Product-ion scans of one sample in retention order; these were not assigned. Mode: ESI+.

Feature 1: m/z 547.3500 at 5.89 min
{"masses": [547.357,520.467,512.323,474.400,375.151,274.289,165.089,133.086,103.038,101.953],
 "heights": [999,163,174,164,221,154,321,521,313,155]}

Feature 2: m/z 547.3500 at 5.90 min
{"masses": [547.347,538.985,538.253,530.395,529.508,528.654,512.347,511.394,487.399,417.347],
 "heights": [999,222,838,679,632,91,218,202,99,112]}

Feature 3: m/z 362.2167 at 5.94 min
{"masses": [362.222,345.174,344.401,327.137,157.023,123.158,115.026,113.103,101.101,99.104],
 "heights": [649,999,319,105,159,124,106,198,119,192]}

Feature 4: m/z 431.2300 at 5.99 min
{"masses": [413.341,375.171,319.109,263.047],
 "heights": [42,999,370,38]}

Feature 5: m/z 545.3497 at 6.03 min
{"masses": [528.302,527.398,526.417,487.283,486.221,485.281,415.282,185.064,184.184,181.094],
 "heights": [445,881,999,165,95,97,150,112,134,90]}

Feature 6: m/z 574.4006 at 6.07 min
{"masses": [557.433,556.451,555.520,539.392,521.109,515.514,514.336,497.302,487.383,481.353],
 "heights": [999,480,208,705,120,119,127,250,217,148]}

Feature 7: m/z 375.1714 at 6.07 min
{"masses": [375.172,320.113,319.109,264.050,263.047],
 "heights": [639,63,999,23,513]}

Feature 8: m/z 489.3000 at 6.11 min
{"masses": [472.329,471.416,433.226,432.300,431.486,377.155,376.197],
 "heights": [999,140,639,191,20,44,32]}

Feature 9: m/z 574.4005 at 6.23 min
{"masses": [557.409,556.543,555.544,539.307,537.804,521.464,514.387,511.207,497.239,481.139],
 "heights": [999,716,165,647,103,123,125,125,160,224]}

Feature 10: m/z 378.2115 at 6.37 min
{"masses": [361.223,360.273,248.188,157.020,123.164,115.091,113.091,111.099,99.100,97.123],
 "heights": [560,999,408,361,460,464,395,411,645,350]}

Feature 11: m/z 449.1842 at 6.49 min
{"masses": [431.318,417.145,413.288,361.220,242.932,165.009,146.999],
 "heights": [104,247,24,26,999,28,77]}

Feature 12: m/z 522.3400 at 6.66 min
{"masses": [504.338,186.077,185.077,184.073,104.107],
 "heights": [24,278,375,999,33]}

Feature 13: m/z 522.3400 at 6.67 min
{"masses": [505.063,504.368,503.449,502.387,186.084,185.074,184.106],
 "heights": [26,999,245,39,223,332,785]}

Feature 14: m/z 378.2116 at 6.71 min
{"masses": [361.149,360.316,359.421,248.167,157.081,123.122,115.061,113.117,99.022,97.087],
 "heights": [644,999,271,402,414,266,400,273,521,277]}

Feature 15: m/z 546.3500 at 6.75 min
{"masses": [546.345,528.334,527.332,186.078,185.077,184.073,105.110,104.107],
 "heights": [128,68,51,161,319,999,116,392]}

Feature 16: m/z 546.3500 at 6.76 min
{"masses": [529.365,528.376,527.434,185.083,184.116],
 "heights": [56,377,999,72,236]}

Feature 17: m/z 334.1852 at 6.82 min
{"masses": [317.281,316.318,299.202,171.019,169.176,157.106,149.146,115.102,109.149,97.118],
 "heights": [978,999,162,290,246,177,184,186,196,319]}

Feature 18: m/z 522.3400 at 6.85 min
{"masses": [522.345,504.335,503.333,339.281,186.078,185.077,184.073,105.110,104.107],
 "heights": [242,99,20,20,239,365,999,140,418]}

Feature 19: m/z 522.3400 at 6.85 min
{"masses": [504.417,503.442,502.449,186.094,185.069,184.119],
 "heights": [999,455,41,56,95,252]}

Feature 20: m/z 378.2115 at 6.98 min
{"masses": [361.213,360.249,248.242,157.126,123.105,115.011,113.078,101.052,99.084,97.093],
 "heights": [434,999,331,221,198,302,250,254,342,228]}

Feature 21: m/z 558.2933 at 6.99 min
{"masses": [541.363,540.438,539.498,523.324,506.703,502.279,499.226,497.176,372.184,371.299],
 "heights": [135,155,52,37,43,58,999,78,62,33]}

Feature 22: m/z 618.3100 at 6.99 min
{"masses": [618.307,558.286,502.260,499.213,455.186,443.187,439.191,319.194,282.040,104.107],
 "heights": [233,628,451,207,157,113,68,105,43,999]}

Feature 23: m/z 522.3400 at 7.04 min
{"masses": [504.412,503.679,502.503,486.471,485.441,461.191,458.452,186.077,185.103,184.071],
 "heights": [999,108,35,44,22,128,27,46,59,142]}

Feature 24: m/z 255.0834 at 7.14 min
{"masses": [237.195,236.274,219.220,213.063,209.084,197.101,195.149,181.103,167.196,123.106],
 "heights": [999,62,294,331,223,71,503,54,144,70]}

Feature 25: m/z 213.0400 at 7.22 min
{"masses": [213.044,196.188,195.117,177.132,171.150,167.184,157.195,155.187,153.068,139.061],
 "heights": [949,80,999,262,89,111,61,182,265,54]}

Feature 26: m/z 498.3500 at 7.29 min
{"masses": [498.346,480.335,186.078,185.077,184.073,104.107],
 "heights": [27,29,310,392,999,45]}

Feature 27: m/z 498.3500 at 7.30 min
{"masses": [480.341,479.361,478.336,186.054,185.036,184.053],
 "heights": [999,651,53,208,369,957]}

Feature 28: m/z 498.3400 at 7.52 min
{"masses": [498.345,480.334,479.332,186.077,185.077,184.073,105.110,104.107],
 "heights": [161,71,51,180,328,999,104,398]}

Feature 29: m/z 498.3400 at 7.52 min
{"masses": [480.232,479.409,185.115,184.196],
 "heights": [250,999,86,290]}

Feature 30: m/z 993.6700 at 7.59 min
{"masses": [498.345,497.343,496.340,480.335,479.332,478.329,185.077,184.073,105.110,104.107],
 "heights": [460,725,475,74,115,86,182,999,111,637]}

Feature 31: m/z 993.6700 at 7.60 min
{"masses": [601.526,600.549,599.519,511.425,498.401,497.443,496.487,480.392,479.407,478.426],
 "heights": [366,491,266,81,623,999,773,94,154,120]}

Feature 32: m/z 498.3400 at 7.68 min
{"masses": [498.345,480.334,315.279,186.077,185.077,184.073,105.110,104.107],
 "heights": [255,102,23,242,358,999,140,425]}

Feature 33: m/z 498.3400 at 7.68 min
{"masses": [480.348,479.390,478.546,186.067,185.048,184.054,105.078,104.105],
 "heights": [999,917,68,62,135,332,40,100]}

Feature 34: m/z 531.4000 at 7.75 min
{"masses": [531.404,513.395,512.392,186.078,185.077,184.073,105.110,104.107],
 "heights": [238,106,44,214,350,999,134,437]}

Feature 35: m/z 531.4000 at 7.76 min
{"masses": [513.474,512.482,511.520,186.064,185.075,184.110],
 "heights": [828,999,41,39,111,326]}

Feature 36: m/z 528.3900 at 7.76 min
{"masses": [528.393,510.383,258.110,184.073,104.107],
 "heights": [399,106,21,999,421]}

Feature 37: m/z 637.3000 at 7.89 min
{"masses": [637.307,582.248,581.243,526.185,525.181,469.119,393.087,337.024],
 "heights": [272,309,999,85,326,27,119,38]}

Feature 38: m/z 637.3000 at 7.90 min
{"masses": [581.851,581.193,526.242],
 "heights": [999,711,228]}

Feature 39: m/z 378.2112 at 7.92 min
{"masses": [361.162,360.271,359.343,248.119,157.064,115.009,113.112,101.098,99.005,97.047],
 "heights": [999,985,267,315,379,623,312,271,650,506]}

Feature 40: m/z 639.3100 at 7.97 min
{"masses": [639.311,583.249,582.246,527.186,526.183,395.092,394.089,393.086,338.027,337.022],
 "heights": [160,999,280,301,149,68,80,46,33,30]}

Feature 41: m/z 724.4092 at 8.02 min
{"masses": [715.981,707.585,706.545,689.566,675.541,664.552,663.376,636.491,594.394,593.443],
 "heights": [352,999,895,356,452,308,676,274,282,406]}

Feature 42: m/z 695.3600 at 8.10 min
{"masses": [677.531,676.649,637.478,635.403,607.489,565.335,509.345,493.573,377.341,184.128],
 "heights": [972,611,651,678,807,735,466,563,511,999]}

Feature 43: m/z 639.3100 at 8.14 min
{"masses": [639.311,583.249,582.246,527.186,526.184,471.125,395.091,394.090,393.086,338.029],
 "heights": [149,999,209,316,144,37,67,89,40,26]}

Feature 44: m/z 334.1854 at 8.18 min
{"masses": [317.154,316.149,171.131,169.186,167.153,149.100,115.043,113.154,109.129,101.110],
 "heights": [999,854,216,391,207,257,303,238,208,314]}

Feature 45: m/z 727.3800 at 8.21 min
{"masses": [727.384,671.341,670.335,669.331,614.272,613.269,557.207,370.186,369.182,184.073],
 "heights": [236,36,442,999,152,410,53,25,143,22]}

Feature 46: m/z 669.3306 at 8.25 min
{"masses": [669.331,613.269,557.207,501.144,369.182,339.172,313.120,283.109,245.094,181.026],
 "heights": [471,999,543,37,998,33,284,109,69,167]}

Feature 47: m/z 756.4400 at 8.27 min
{"masses": [756.434,732.843,669.330,652.442,613.268,557.202,476.868,369.183,177.111,133.085],
 "heights": [123,34,999,30,449,70,55,156,37,81]}

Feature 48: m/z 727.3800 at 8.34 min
{"masses": [727.384,669.330,613.268,499.472,369.182,247.194,199.984,199.089,127.897,107.081],
 "heights": [401,999,344,30,78,28,30,27,31,28]}

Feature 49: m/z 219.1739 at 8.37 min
{"masses": [201.122,191.186,177.199,173.150,163.203,161.127,159.154,149.099,123.134,109.128],
 "heights": [999,420,446,139,234,310,287,246,164,148]}

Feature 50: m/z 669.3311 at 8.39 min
{"masses": [669.330,613.269,557.206,501.144,383.198,369.182,313.120,283.109,245.093,181.026],
 "heights": [475,999,552,39,32,979,287,112,80,165]}

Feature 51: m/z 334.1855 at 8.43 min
{"masses": [317.208,316.260,299.063,171.063,169.185,167.116,157.157,115.146,113.050,99.131],
 "heights": [999,671,249,267,180,145,228,251,195,147]}

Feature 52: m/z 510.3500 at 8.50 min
{"masses": [510.352,493.397,492.410,491.546,452.402,450.389,198.168,184.078,105.121,104.098],
 "heights": [278,121,999,39,20,29,24,211,46,58]}

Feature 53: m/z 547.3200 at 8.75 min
{"masses": [488.282,487.279,342.308,341.305,147.985,146.982],
 "heights": [735,885,240,339,36,999]}

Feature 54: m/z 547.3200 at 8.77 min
{"masses": [529.425,488.260,487.323],
 "heights": [50,456,999]}

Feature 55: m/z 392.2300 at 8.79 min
{"masses": [375.192,374.285,357.279,280.221,279.223,157.136,149.048,113.140,99.084,97.042],
 "heights": [885,999,283,189,241,194,190,229,166,200]}

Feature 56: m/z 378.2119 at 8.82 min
{"masses": [361.298,360.379,318.336,248.164,195.086,157.185,141.100,115.152,113.074,99.132],
 "heights": [554,999,282,444,177,389,196,449,244,531]}

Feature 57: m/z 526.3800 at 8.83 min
{"masses": [526.380,508.366,283.263,199.133,186.078,185.077,184.073,104.107],
 "heights": [144,53,34,32,270,396,999,52]}

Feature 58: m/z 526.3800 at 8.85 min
{"masses": [526.383,509.355,508.392,507.431,506.380,186.040,185.036,184.028],
 "heights": [91,121,999,295,38,209,325,795]}

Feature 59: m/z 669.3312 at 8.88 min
{"masses": [669.331,613.269,557.206,501.143,383.198,369.182,313.120,283.109,245.094,181.026],
 "heights": [424,948,558,35,36,999,310,120,80,186]}

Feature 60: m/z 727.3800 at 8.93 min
{"masses": [710.357,709.438,669.427,667.453,639.407,597.378,539.287,423.253,381.344,353.011],
 "heights": [299,999,728,788,394,776,342,325,308,311]}

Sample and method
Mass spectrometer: LTQ Velos ETD
Run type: pooled QC
Method: LC-MS/MS lipidomics, positive mode
Dataset: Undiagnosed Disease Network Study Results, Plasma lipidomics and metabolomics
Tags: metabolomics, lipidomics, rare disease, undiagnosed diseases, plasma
